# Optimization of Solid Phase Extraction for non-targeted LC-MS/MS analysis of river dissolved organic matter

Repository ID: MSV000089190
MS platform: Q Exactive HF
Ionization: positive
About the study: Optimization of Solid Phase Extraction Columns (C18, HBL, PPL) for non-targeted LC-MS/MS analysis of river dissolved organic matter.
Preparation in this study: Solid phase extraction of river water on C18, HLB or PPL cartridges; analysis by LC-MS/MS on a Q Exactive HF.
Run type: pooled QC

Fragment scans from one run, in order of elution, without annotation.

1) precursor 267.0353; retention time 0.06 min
(91.0579,100.0)
(73.0474,98.3)
(229.0013,36.9)
(252.9832,27.6)
(267.0349,21.8)
(265.0197,21.2)
(227.0210,11.5)
(251.0033,8.4)
(247.0122,6.9)
(219.8803,6.4)
(248.9899,5.5)
(225.0426,4.6)
(211.0275,4.3)
(250.9728,4.0)
(192.9817,3.7)
(240.9467,2.2)
(209.0110,2.0)
(61.0112,1.8)
(210.9913,1.7)

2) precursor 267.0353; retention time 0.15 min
(91.0579,100.0)
(73.0474,84.8)
(229.0014,33.8)
(252.9831,26.3)
(267.0343,22.2)
(265.0199,16.8)
(227.0225,8.6)
(247.0117,6.7)
(251.0041,6.3)
(225.0421,5.6)
(248.9876,4.1)
(211.0275,4.1)
(75.0267,2.8)
(222.9312,2.7)
(253.9572,2.4)
(240.9457,2.3)
(223.0260,2.2)
(254.9621,2.1)
(250.9728,2.1)
(61.0109,2.0)
(188.7932,1.9)
(192.9827,1.8)

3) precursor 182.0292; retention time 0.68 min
(159.0131,100.0)
(130.9820,28.3)
(116.9667,18.3)
(144.9977,15.6)
(80.9454,7.8)
(156.9972,5.0)
(175.0082,3.9)
(131.9533,3.4)
(158.9767,3.3)
(154.9819,2.6)
(98.9560,2.5)
(168.0134,2.1)
(95.9901,2.0)
(139.9819,1.9)
(66.9070,1.7)
(126.9637,1.6)

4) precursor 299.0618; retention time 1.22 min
(299.0618,100.0)
(283.0298,25.3)
(281.0512,6.5)
(266.9986,6.3)
(170.8264,5.1)
(138.9499,4.7)
(270.8357,4.2)

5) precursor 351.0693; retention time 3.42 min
(351.0691,100.0)
(205.0846,77.8)
(173.0948,69.5)
(287.1075,4.4)
(187.0975,2.6)
(228.1243,2.2)
(214.1088,1.4)
(295.0316,1.3)
(231.0689,1.1)
(221.0616,0.9)
(166.0340,0.8)
(239.8788,0.8)

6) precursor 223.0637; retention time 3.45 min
(205.0621,100.0)
(223.0628,39.2)
(55.0187,30.1)
(73.0475,28.0)

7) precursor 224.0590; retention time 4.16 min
(224.0591,100.0)
(187.0933,58.7)
(186.0848,16.5)
(155.9738,9.1)
(177.9559,7.5)

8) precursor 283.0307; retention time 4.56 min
(268.9779,100.0)
(266.9994,10.3)
(257.8998,10.0)

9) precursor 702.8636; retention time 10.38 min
(226.9516,100.0)
(158.9641,65.7)
(90.9770,55.7)
(362.9257,6.9)
(303.3137,5.5)
(57.0704,5.1)
(303.3465,5.1)
(106.0122,4.1)
(63.0419,4.0)

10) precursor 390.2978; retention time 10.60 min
(390.2979,100.0)
(218.2424,23.1)
(74.0970,14.7)
(236.7735,4.9)

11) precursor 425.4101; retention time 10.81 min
(74.0971,100.0)
(357.1474,34.6)
(217.1765,16.9)
(217.2033,12.8)
(57.0706,10.6)
(303.3180,6.3)
(228.2618,4.7)
(303.3511,4.4)
(348.2009,4.2)
(261.7689,4.2)
(210.8003,4.2)
(69.9543,3.7)

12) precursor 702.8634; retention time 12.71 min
(226.9514,100.0)
(90.9772,48.1)
(158.9643,45.8)
(223.8020,4.5)
(362.9265,4.4)
(223.8236,4.0)
(67.0534,3.9)
(54.9528,3.0)
(417.0481,3.0)

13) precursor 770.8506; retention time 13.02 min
(226.9513,100.0)
(90.9771,72.6)
(158.9641,70.4)
(220.0039,13.9)
(362.9271,10.0)
(196.0640,3.8)
(172.1055,3.7)
(161.0545,3.6)
(99.9566,3.5)

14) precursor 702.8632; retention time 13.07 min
(226.9513,100.0)
(90.9771,79.3)
(158.9640,58.9)
(423.7187,2.7)
(511.8834,2.7)
(107.0149,2.5)
(74.9367,2.4)

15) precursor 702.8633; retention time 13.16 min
(226.9515,100.0)
(90.9772,73.4)
(158.9641,67.5)
(362.9255,5.0)
(294.9394,3.6)
(409.4994,2.4)
(74.9911,2.3)

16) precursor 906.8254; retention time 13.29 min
(226.9514,100.0)
(158.9641,57.3)
(90.9771,41.1)
(362.9254,17.8)
(430.9138,12.3)
(226.9273,6.9)
(654.8356,5.0)
(130.9660,4.9)
(121.1164,4.2)
(289.2732,4.2)

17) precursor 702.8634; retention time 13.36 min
(226.9515,100.0)
(90.9771,74.3)
(158.9641,64.7)
(217.8534,11.7)
(362.9252,5.4)
(303.3184,3.9)
(294.9370,2.5)
(394.9625,2.3)
(362.7694,2.2)
(234.0962,2.2)
(245.2566,2.0)
(226.9723,1.7)

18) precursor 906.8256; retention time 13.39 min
(226.9516,100.0)
(90.9772,49.7)
(158.9642,48.5)
(362.9247,18.9)
(430.9121,8.3)
(225.1124,6.9)
(818.2596,5.1)
(414.9936,4.7)
(793.0406,4.5)
(294.9394,4.5)

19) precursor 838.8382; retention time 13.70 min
(226.9514,100.0)
(90.9772,64.1)
(158.9641,62.1)
(362.9265,17.1)
(303.3456,7.5)
(226.9271,7.0)
(770.3784,4.5)
(515.4521,4.5)
(294.9369,4.1)
(74.0598,4.0)
(478.0124,3.8)
(162.8508,3.8)
(87.9063,3.4)
(75.9795,3.2)

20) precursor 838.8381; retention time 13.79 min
(226.9515,100.0)
(158.9640,54.5)
(90.9771,49.6)
(362.9251,23.0)
(226.9271,7.6)
(430.9128,5.5)
(303.3348,4.2)
(808.6401,3.8)
(564.0980,3.8)
(613.0422,3.6)
(157.8051,3.4)
(137.0678,3.4)
(66.0824,3.2)

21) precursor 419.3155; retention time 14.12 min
(71.0861,100.0)
(149.0233,91.2)
(85.1016,46.4)
(57.0706,43.0)

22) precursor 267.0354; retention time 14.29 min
(91.0579,100.0)
(73.0474,86.9)
(229.0017,32.6)
(252.9834,25.9)
(265.0204,18.6)
(267.0344,13.9)
(227.0220,9.3)
(247.0120,8.6)
(225.0426,6.7)
(222.2349,6.3)
(251.0024,5.8)
(211.0272,5.1)
(249.0522,4.1)
(210.9913,2.8)
(123.1168,2.7)
(54.0671,2.4)

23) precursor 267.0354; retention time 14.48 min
(91.0579,100.0)
(73.0474,97.6)
(229.0016,32.6)
(252.9831,23.5)
(267.0343,22.5)
(265.0187,22.1)
(227.0222,10.3)
(251.0042,7.3)
(247.0124,6.0)
(248.9897,5.8)
(225.0435,5.7)
(222.2346,5.7)
(211.0274,4.9)
(191.0038,3.9)
(223.2016,3.7)
(67.9354,3.6)
(249.0521,3.4)
(69.0889,3.2)
(95.1172,3.2)
(102.9342,3.1)
(55.0288,2.9)
(54.8912,2.9)

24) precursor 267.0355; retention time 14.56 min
(73.0474,100.0)
(91.0578,89.9)
(229.0013,35.3)
(252.9835,28.0)
(265.0202,15.5)
(267.0338,13.6)
(227.0226,11.7)
(249.0518,7.4)
(251.0049,6.8)
(225.0426,5.9)
(247.0113,5.8)
(211.0261,5.6)
(101.1265,3.9)
(61.0113,3.9)
(219.8759,3.4)
(111.1342,3.2)
(104.9409,2.9)

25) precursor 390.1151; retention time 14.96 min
(283.0300,100.0)
(285.0464,81.5)
(301.0404,13.1)
(285.0131,10.3)
(267.0005,9.5)
(267.0341,7.3)
(269.0121,6.7)
(281.9508,5.5)
(304.9510,5.3)
(126.9209,5.0)
(263.9920,4.8)

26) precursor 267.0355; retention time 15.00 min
(73.0474,100.0)
(91.0579,96.9)
(252.9834,29.2)
(229.0014,27.9)
(267.0346,20.5)
(265.0199,18.6)
(227.0217,8.4)
(251.0052,7.5)
(219.0283,7.1)
(247.0125,6.9)
(225.0434,6.6)
(211.0275,3.9)
(75.0269,3.5)
(248.9879,2.8)
(250.9716,2.4)
(58.0396,2.2)

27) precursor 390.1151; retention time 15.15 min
(283.0303,100.0)
(285.0455,59.7)
(301.0415,13.9)
(285.0110,7.0)
(269.0146,4.7)
(355.9159,3.6)
(166.2092,3.3)

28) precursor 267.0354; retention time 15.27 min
(91.0579,100.0)
(73.0475,93.4)
(229.0020,34.5)
(252.9839,26.4)
(265.0197,20.5)
(267.0342,17.9)
(227.0228,10.2)
(247.0123,8.8)
(225.0427,7.8)
(211.0272,7.2)
(251.0043,5.9)
(248.9906,5.0)
(75.0270,4.7)
(220.9892,3.5)
(240.9459,2.7)
(61.0111,2.6)
(192.9825,2.5)
(234.9730,2.4)
(114.0731,2.2)
(116.0846,1.9)

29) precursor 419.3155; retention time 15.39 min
(71.0862,100.0)
(149.0233,79.1)
(57.0705,55.1)
(85.1017,49.3)

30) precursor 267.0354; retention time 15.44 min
(73.0475,100.0)
(91.0579,98.3)
(229.0019,40.8)
(252.9836,29.6)
(265.0194,20.9)
(267.0349,20.3)
(227.0226,12.4)
(247.0121,9.1)
(251.0045,7.9)
(225.0430,5.5)
(248.9896,5.4)
(211.0271,5.3)
(114.0739,3.3)
(223.9432,3.1)
(75.0267,2.9)
(61.0113,2.9)
(223.0274,2.4)
(86.1174,2.1)
(52.0337,1.6)

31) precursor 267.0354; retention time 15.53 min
(91.0579,100.0)
(73.0475,99.1)
(229.0011,33.1)
(252.9827,26.6)
(265.0197,21.1)
(267.0343,17.5)
(227.0222,10.8)
(251.0051,8.6)
(247.0119,7.2)
(225.0425,6.2)
(211.0273,5.5)
(220.9909,4.8)
(240.9475,4.6)
(61.0115,3.1)
(75.0272,2.7)
(192.9828,2.7)
(114.0744,2.6)
(248.9916,2.6)
(236.9559,2.5)
(223.0268,2.5)
(219.0802,1.9)
(102.0134,1.9)

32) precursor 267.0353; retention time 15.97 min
(91.0579,100.0)
(73.0474,91.5)
(229.0013,32.2)
(252.9830,22.0)
(265.0198,18.2)
(267.0349,17.7)
(227.0224,10.9)
(251.0043,8.4)
(247.0127,7.0)
(225.0429,6.8)
(250.9722,3.9)
(248.9892,3.8)
(221.7448,3.8)
(211.0256,3.3)
(192.9829,3.2)
(61.0114,2.7)
(223.0278,2.4)
(93.0374,2.0)
(240.9472,1.9)
(91.8932,1.9)
(114.0744,1.7)
